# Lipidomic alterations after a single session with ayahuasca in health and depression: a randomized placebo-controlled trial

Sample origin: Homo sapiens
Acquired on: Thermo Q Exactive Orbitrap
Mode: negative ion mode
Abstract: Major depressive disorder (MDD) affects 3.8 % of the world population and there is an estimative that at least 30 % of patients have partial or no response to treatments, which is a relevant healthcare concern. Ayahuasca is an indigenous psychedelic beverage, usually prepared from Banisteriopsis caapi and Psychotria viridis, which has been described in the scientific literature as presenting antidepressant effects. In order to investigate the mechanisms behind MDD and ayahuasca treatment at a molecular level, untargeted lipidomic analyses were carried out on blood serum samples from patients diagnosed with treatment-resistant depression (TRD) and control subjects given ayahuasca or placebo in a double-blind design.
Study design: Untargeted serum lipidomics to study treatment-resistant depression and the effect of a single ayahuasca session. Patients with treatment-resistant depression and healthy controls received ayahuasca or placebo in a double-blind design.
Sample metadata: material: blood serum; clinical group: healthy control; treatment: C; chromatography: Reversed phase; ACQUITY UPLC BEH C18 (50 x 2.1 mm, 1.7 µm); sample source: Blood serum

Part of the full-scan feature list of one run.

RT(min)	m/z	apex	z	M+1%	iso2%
11.04	311.2956	4.2e5	-	-	-
11.04	224.0234	2.9e5	-	-	-
11.04	419.2285	2.9e5	-	-	-
11.05	203.9826	3.9e5	-	-	-
11.05	889.5128	3.4e5	1	75	-
11.05	433.2444	2.4e5	-	-	-
11.06	789.7702	4.4e5	-	-	-
11.06	417.3225	3.3e5	-	-	-
11.08	755.5440	4.2e5	-	-	-
11.08	419.2399	3.1e5	-	-	-
11.08	243.1601	2.9e5	-	-	-
11.08	172.1424	2.5e5	-	-	-
11.09	355.0104	2.7e5	-	-	-
11.09	359.2080	2.5e5	-	-	-
11.10	708.6516	4.4e5	-	-	-
11.10	915.5579	3.1e5	-	-	-
11.10	100.9336	3.0e5	-	-	-
11.10	313.1295	2.4e5	-	-	-
11.11	937.5956	4.4e5	-	-	-
11.11	882.6241	3.5e5	-	-	-
11.11	731.7284	3.3e5	-	-	-
11.11	853.5335	3.2e5	-	-	-
11.11	1063.5746	2.6e5	-	-	-
11.11	466.4708	2.5e5	-	-	-
11.12	617.3225	3.2e5	-	-	-
11.12	215.1651	2.9e5	-	-	-
11.12	139.0764	2.6e5	-	-	-
11.14	699.6152	3.2e5	-	-	-
11.14	408.1903	3.0e5	-	-	-
11.14	387.1663	2.9e5	-	-	-
11.14	153.0921	2.1e5	-	-	-
11.15	905.5854	4.2e5	-	-	-
11.15	1067.5508	3.9e5	-	-	-
11.15	714.5081	3.4e5	-	-	-
11.15	317.0186	2.9e5	-	-	-
11.16	951.5644	3.8e5	-	-	-
11.16	215.1289	3.4e5	-	-	-
11.16	1057.5787	3.3e5	1	86	-
11.16	489.1905	3.0e5	-	-	-
11.16	283.1553	2.6e5	-	-	-
11.16	229.1445	2.5e5	-	-	-
11.17	141.0225	4.6e5	-	-	-
11.17	919.5679	4.3e5	1	73	-
11.17	341.2229	2.4e5	-	-	-
11.18	747.5821	4.8e5	-	-	-
11.18	158.1267	4.1e5	-	-	-
11.18	305.1606	3.7e5	-	-	-
11.18	300.0809	3.6e5	-	-	-
11.18	988.5716	3.3e5	-	-	-
11.18	287.1137	2.7e5	-	-	-
11.18	365.1368	2.6e5	-	-	-
11.18	217.0882	2.4e5	-	-	-
11.18	102.8497	2.1e5	-	-	-
11.19	347.1712	3.8e5	-	-	-
11.19	255.1237	3.0e5	-	-	-
11.19	718.5899	2.8e5	-	-	-
11.21	876.5748	3.8e5	-	-	-
11.21	287.1863	2.7e5	-	-	-
11.21	615.2688	2.5e5	-	-	-
11.22	982.5611	4.8e5	-	-	-
11.22	1008.5826	3.9e5	-	-	-
11.22	433.2442	2.7e5	-	-	-
11.22	461.2758	2.7e5	-	-	-
11.23	1076.5935	3.7e5	-	-	-
11.23	457.9989	2.5e5	-	-	-
11.23	453.3952	2.5e5	-	-	-
11.24	881.6216	4.3e5	-	-	-
11.24	187.0098	3.0e5	-	-	-
11.24	296.0657	2.3e5	-	-	-
11.24	854.5387	2.2e5	-	-	-
11.25	469.0293	4.1e5	-	-	-
11.25	989.5750	3.8e5	-	-	-
11.25	700.6177	3.2e5	-	-	-
11.25	199.0529	2.7e5	-	-	-
11.25	495.4419	2.7e5	-	-	-
11.25	503.2859	2.6e5	-	-	-
11.25	549.5255	2.2e5	-	-	-
11.25	912.6145	2.0e5	-	-	-
11.25	475.2910	2.0e5	-	-	-
11.27	479.4838	4.2e5	-	-	-
11.27	999.8622	4.1e5	-	-	-
11.27	375.2388	3.8e5	-	-	-
11.27	461.2394	3.1e5	-	-	-
11.27	843.5920	3.0e5	-	-	-
11.27	125.0431	2.9e5	-	-	-
11.27	303.1450	2.8e5	-	-	-
11.27	443.2284	2.1e5	-	-	-
11.28	591.3184	4.6e5	-	-	-
11.28	748.5840	3.8e5	-	-	-
11.28	971.8327	3.0e5	-	-	-
11.28	977.9212	3.0e5	-	-	-
11.28	835.6152	2.7e5	-	-	-
11.28	102.8509	2.5e5	-	-	-
11.28	949.5693	2.3e5	-	-	-
11.28	353.1373	2.3e5	-	-	-
11.28	519.1490	2.1e5	-	-	-
11.29	257.0520	3.0e5	-	-	-
11.29	351.2518	2.8e5	-	-	-
11.29	341.2229	2.6e5	-	-	-
11.29	127.0764	2.3e5	-	-	-
11.30	898.6111	4.2e5	1	86	-
11.30	1075.5920	3.8e5	-	-	-
11.30	872.5955	3.3e5	-	-	-
11.30	383.1429	2.4e5	-	-	-
11.31	800.5559	4.5e5	-	-	-
11.31	379.1978	3.6e5	-	-	-
11.31	311.2228	3.1e5	-	-	-
11.31	832.5868	2.7e5	-	-	-
11.31	418.9127	2.3e5	-	-	-
11.31	311.2590	2.3e5	-	-	-
11.33	280.9789	3.8e5	-	-	-
11.33	982.6020	2.4e5	-	-	-
11.33	357.1559	2.4e5	-	-	-
11.34	170.9112	3.0e5	-	-	-
11.34	199.1340	2.7e5	-	-	-
11.34	127.0400	2.1e5	-	-	-
11.34	197.0438	2.0e5	-	-	-
11.35	843.8531	4.3e5	-	-	-
11.35	801.5521	3.9e5	-	-	-
11.35	270.9260	2.9e5	-	-	-
11.35	387.1660	2.7e5	-	-	-
11.35	261.1345	1.7e5	-	-	-
11.36	362.9818	3.7e5	-	-	-
11.36	748.5289	3.2e5	-	-	-
11.36	358.9618	3.1e5	-	-	-
11.36	489.1909	3.0e5	-	-	-
11.36	204.0000	2.6e5	-	-	-
11.36	425.3275	2.5e5	-	-	-
11.36	141.0617	1.8e5	-	-	-
11.37	419.2398	2.8e5	-	-	-
11.37	188.0353	2.8e5	-	-	-
11.37	299.2229	2.3e5	-	-	-
11.37	367.2852	2.2e5	-	-	-
11.38	224.0232	2.4e5	-	-	-
11.40	168.0302	2.1e5	-	-	-
11.40	397.3321	2.0e5	-	-	-
11.41	593.2770	3.7e5	-	-	-
11.41	141.0112	3.6e5	-	-	-
11.41	457.2808	3.3e5	-	-	-
11.41	627.0190	2.4e5	-	-	-
11.41	257.1762	2.2e5	-	-	-
11.41	651.2460	2.1e5	-	-	-
11.41	126.9050	2.0e5	-	-	-
11.42	521.5303	4.8e5	-	-	-
11.42	885.9008	3.9e5	1	88	-
11.42	547.3114	3.7e5	-	-	-
11.42	383.1435	3.2e5	-	-	-
11.42	459.2237	2.6e5	-	-	-
11.42	489.2482	2.6e5	-	-	-
11.42	494.2243	2.2e5	-	-	-
11.42	476.9832	2.2e5	-	-	-
11.43	485.3080	3.0e5	-	-	-
11.43	283.1182	2.6e5	-	-	-
11.43	325.1657	2.2e5	-	-	-
11.43	167.9317	2.2e5	-	-	-
11.43	493.4991	2.1e5	-	-	-
11.44	184.0979	3.4e5	-	-	-
11.44	531.3173	2.9e5	-	-	-
11.44	118.9182	2.2e5	-	-	-
11.44	423.4206	2.0e5	-	-	-
11.46	199.0529	2.4e5	-	-	-
11.47	700.6175	3.2e5	-	-	-
11.47	273.0981	2.4e5	-	-	-
11.47	337.2054	2.3e5	-	-	-
11.47	116.9208	2.2e5	-	-	-
11.48	847.6528	4.3e5	-	-	-
11.48	301.0107	2.4e5	-	-	-
11.48	382.3408	2.1e5	-	-	-
11.48	159.1026	2.0e5	-	-	-
11.48	313.2748	1.8e5	-	-	-
11.49	281.1747	2.9e5	-	-	-
11.49	467.3737	2.4e5	-	-	-
11.49	410.1620	2.4e5	-	-	-
11.49	202.9969	2.3e5	-	-	-
11.49	475.2909	2.3e5	-	-	-
11.50	394.9765	3.2e5	-	-	-
11.50	467.2050	2.6e5	-	-	-
11.50	257.0519	2.4e5	-	-	-
11.50	255.1603	2.1e5	-	-	-
11.52	445.2077	2.7e5	-	-	-
11.52	198.1136	2.6e5	-	-	-
11.52	194.9886	2.5e5	-	-	-
11.52	511.3297	2.3e5	-	-	-
11.52	243.0874	2.1e5	-	-	-
11.53	927.9474	3.4e5	-	-	-
11.53	143.0348	3.1e5	-	-	-
11.53	406.2884	2.9e5	-	-	-
11.53	351.2519	2.6e5	-	-	-
11.53	253.1072	2.4e5	-	-	-
11.53	335.1266	2.3e5	-	-	-
11.53	491.2481	2.0e5	-	-	-
11.53	248.9603	1.9e5	-	-	-
11.53	371.2438	1.8e5	-	-	-
11.54	318.9952	3.0e5	-	-	-
11.54	418.2154	2.7e5	-	-	-
11.54	135.0451	2.7e5	-	-	-
11.54	355.1762	2.5e5	-	-	-
11.54	387.2390	2.4e5	-	-	-
11.54	313.2021	2.0e5	-	-	-
11.55	429.2128	4.5e5	-	-	-
11.55	110.9757	2.8e5	-	-	-
11.55	321.1555	2.3e5	-	-	-
11.55	523.2559	2.2e5	-	-	-
11.55	233.1030	2.1e5	-	-	-
11.55	561.2888	1.9e5	-	-	-
11.56	394.2706	2.9e5	-	-	-
11.56	127.0400	2.2e5	-	-	-
11.56	234.9756	2.1e5	-	-	-
11.57	217.0138	4.0e5	-	-	-
11.57	377.9664	2.6e5	-	-	-
11.57	471.2596	2.2e5	-	-	-
11.57	563.5769	1.9e5	-	-	-
11.57	355.1528	1.6e5	-	-	-
11.59	745.7808	4.8e5	1	68	-
11.59	357.1557	2.6e5	-	-	-
11.59	188.0352	2.5e5	-	-	-
11.59	208.0155	2.2e5	-	-	-
11.59	427.2336	2.1e5	-	-	-
11.59	311.1267	2.0e5	-	-	-
11.60	203.9827	2.7e5	-	-	-
11.60	431.2652	2.4e5	-	-	-
11.60	465.9866	2.3e5	-	-	-
11.61	759.7962	4.8e5	1	56	-
11.61	577.5927	2.8e5	-	-	-
11.61	381.1684	2.5e5	-	-	-
11.61	297.1703	2.2e5	-	-	-
11.62	355.2125	2.2e5	-	-	-
11.62	353.3425	1.9e5	-	-	-
11.64	309.2050	3.7e5	-	-	-
11.64	1089.8264	3.3e5	1	84	-
11.64	401.2543	2.8e5	-	-	-
11.64	591.6083	2.8e5	-	-	-
11.64	187.0613	2.8e5	-	-	-
11.64	291.1452	2.3e5	-	-	-
11.65	457.9987	3.0e5	-	-	-
11.65	432.9505	2.2e5	-	-	-
11.66	668.6024	3.1e5	-	-	-
11.66	536.2713	2.9e5	-	-	-
11.66	788.8304	2.9e5	-	-	-
11.66	689.5573	2.8e5	-	-	-
11.66	329.1970	2.7e5	-	-	-
11.66	202.9968	2.1e5	-	-	-
11.66	545.3332	2.0e5	-	-	-
11.66	627.0180	2.0e5	-	-	-
11.66	167.9316	1.9e5	-	-	-
11.67	399.2387	4.4e5	-	-	-
11.67	549.5250	3.8e5	-	-	-
11.67	137.0608	2.4e5	-	-	-
11.67	309.1112	2.4e5	-	-	-
11.67	819.5947	2.3e5	-	-	-
11.68	173.0041	3.6e5	-	-	-
11.68	787.8273	3.4e5	-	-	-
11.68	1164.8963	3.2e5	-	-	-
11.68	171.0663	2.8e5	-	-	-
11.68	605.6235	2.8e5	-	-	-
11.68	227.0536	2.8e5	-	-	-
11.68	198.9755	2.6e5	-	-	-
11.68	347.2075	2.6e5	-	-	-
11.68	257.0520	2.5e5	-	-	-
11.68	434.2033	2.1e5	-	-	-
11.68	501.2707	2.1e5	-	-	-
11.69	411.1790	4.0e5	-	-	-
11.69	801.8430	3.5e5	1	79	-
11.69	397.3321	3.2e5	-	-	-
11.69	127.0400	2.7e5	-	-	-
11.69	447.2709	2.3e5	-	-	-
11.69	616.3262	2.2e5	-	-	-
11.69	143.0349	2.2e5	-	-	-
11.71	206.9945	3.9e5	-	-	-
11.71	141.0223	2.8e5	-	-	-
11.71	438.1979	2.1e5	-	-	-
11.72	283.1186	2.4e5	-	-	-
11.72	341.2227	2.3e5	-	-	-
11.73	439.3790	2.6e5	-	-	-
11.73	273.0981	2.5e5	-	-	-
11.74	1163.8941	4.0e5	-	-	-
11.74	369.1278	3.4e5	-	-	-
11.75	172.1424	3.8e5	-	-	-
11.75	153.0920	3.7e5	-	-	-
11.75	593.2769	3.4e5	-	-	-
11.75	382.3409	3.2e5	-	-	-
11.75	321.1555	2.9e5	-	-	-
11.75	365.2363	2.8e5	-	-	-
11.75	687.3630	2.7e5	-	-	-
11.75	149.0607	2.6e5	-	-	-
11.75	461.3120	2.4e5	-	-	-
11.75	427.3062	2.4e5	-	-	-
11.75	477.3248	2.4e5	-	-	-
11.75	325.1420	2.1e5	-	-	-
11.75	144.1111	2.0e5	-	-	-
11.77	489.2705	5.0e5	-	-	-
11.77	266.1513	4.7e5	-	-	-
11.77	361.2234	4.6e5	-	-	-
11.77	375.2388	4.5e5	-	-	-
11.77	199.1340	3.5e5	-	-	-
11.77	108.9965	3.5e5	-	-	-
11.77	419.2650	3.3e5	-	-	-
11.77	447.2235	3.3e5	-	-	-
11.77	231.0873	3.2e5	-	-	-
11.77	167.9317	3.1e5	-	-	-
11.77	243.0873	2.7e5	-	-	-
11.77	248.9603	2.6e5	-	-	-
11.77	371.2801	2.5e5	-	-	-
11.77	297.1704	2.2e5	-	-	-
11.77	320.1098	2.0e5	-	-	-
11.77	441.3224	1.9e5	-	-	-
11.78	285.1709	4.1e5	-	-	-
11.78	477.2702	3.2e5	-	-	-
11.78	491.2486	2.7e5	-	-	-
11.78	509.2527	2.5e5	-	-	-
11.78	341.3060	2.5e5	-	-	-
11.78	413.2543	2.4e5	-	-	-
11.78	125.0971	2.3e5	-	-	-
11.79	425.3273	4.1e5	-	-	-
11.79	385.2596	3.3e5	-	-	-
11.79	253.1434	3.2e5	-	-	-
11.79	843.8896	2.7e5	-	-	-
11.79	352.2127	2.6e5	-	-	-
11.79	515.3224	2.3e5	-	-	-
11.79	492.2453	2.3e5	-	-	-
11.80	301.1293	4.9e5	-	-	-
11.80	261.1344	2.7e5	-	-	-
11.81	457.2448	3.9e5	-	-	-
11.81	200.1737	3.8e5	-	-	-
11.81	351.2518	2.8e5	-	-	-
11.83	383.2804	5.0e5	-	-	-
11.83	459.3272	3.6e5	-	-	-
11.83	397.1620	3.1e5	-	-	-
11.83	311.1267	2.7e5	-	-	-
11.83	436.1822	2.6e5	-	-	-
11.83	389.2901	2.4e5	-	-	-
11.83	517.2648	2.4e5	-	-	-
11.83	392.1564	2.4e5	-	-	-
11.83	377.1817	2.4e5	-	-	-
11.83	131.0714	2.3e5	-	-	-
11.83	118.9182	2.1e5	-	-	-
11.83	110.9758	2.1e5	-	-	-
11.84	327.1449	4.4e5	-	-	-
11.84	347.1712	4.3e5	-	-	-
11.84	475.1745	2.5e5	-	-	-
11.84	299.1134	2.5e5	-	-	-
11.84	552.2661	2.3e5	-	-	-
11.84	335.1266	2.2e5	-	-	-
11.84	302.9989	2.1e5	-	-	-
11.85	475.2548	5.0e5	-	-	-
11.85	241.1809	4.5e5	-	-	-
11.85	338.2395	3.9e5	-	-	-
11.85	333.1919	3.8e5	-	-	-
11.85	173.0818	3.8e5	-	-	-
11.85	473.2387	3.7e5	-	-	-
11.85	267.1237	3.4e5	-	-	-
11.85	311.1499	2.8e5	-	-	-
11.85	418.2155	2.8e5	-	-	-
11.85	317.1243	2.7e5	-	-	-
11.85	387.2388	2.6e5	-	-	-
11.85	221.1546	2.2e5	-	-	-
11.85	371.2438	2.1e5	-	-	-
11.86	158.1267	3.8e5	-	-	-
11.86	357.2283	3.2e5	-	-	-
11.86	519.3162	2.1e5	-	-	-
11.87	155.1077	4.4e5	-	-	-
11.87	401.1814	4.1e5	-	-	-
11.87	311.2228	3.4e5	-	-	-
11.87	284.0303	3.2e5	-	-	-
11.87	197.0820	2.9e5	-	-	-
11.87	282.2521	2.8e5	-	-	-
11.87	297.1704	2.6e5	-	-	-
11.87	451.3795	2.6e5	-	-	-
11.87	313.2748	2.6e5	-	-	-
11.87	394.2705	2.5e5	-	-	-
11.87	424.3877	2.5e5	-	-	-
11.87	353.2696	2.4e5	-	-	-
11.89	125.0431	2.9e5	-	-	-
11.89	400.9979	2.9e5	-	-	-
11.89	377.9665	2.7e5	-	-	-
11.90	433.2443	4.3e5	-	-	-
11.90	283.2281	3.6e5	-	-	-
11.90	519.1490	3.1e5	-	-	-
11.90	689.5571	2.9e5	-	-	-
11.90	150.0019	2.5e5	-	-	-
11.91	389.2182	4.9e5	-	-	-
11.91	403.2337	4.8e5	-	-	-
11.91	457.2807	4.1e5	-	-	-
11.91	192.1394	4.0e5	-	-	-
11.91	377.2181	3.1e5	-	-	-
11.91	297.1346	3.0e5	-	-	-
11.91	203.9826	2.7e5	-	-	-
11.91	352.2127	2.7e5	-	-	-
11.91	411.3114	2.6e5	-	-	-
11.91	369.1917	2.4e5	-	-	-
11.92	501.2704	3.1e5	-	-	-
11.92	329.1971	2.7e5	-	-	-
11.92	431.2650	2.5e5	-	-	-
11.92	323.1687	2.3e5	-	-	-
11.92	257.0520	2.0e5	-	-	-
11.93	507.4780	4.9e5	-	-	-
11.93	453.3949	4.9e5	-	-	-
11.93	670.5739	4.8e5	-	-	-
11.93	433.2080	4.7e5	-	-	-
11.93	325.2008	4.4e5	-	-	-
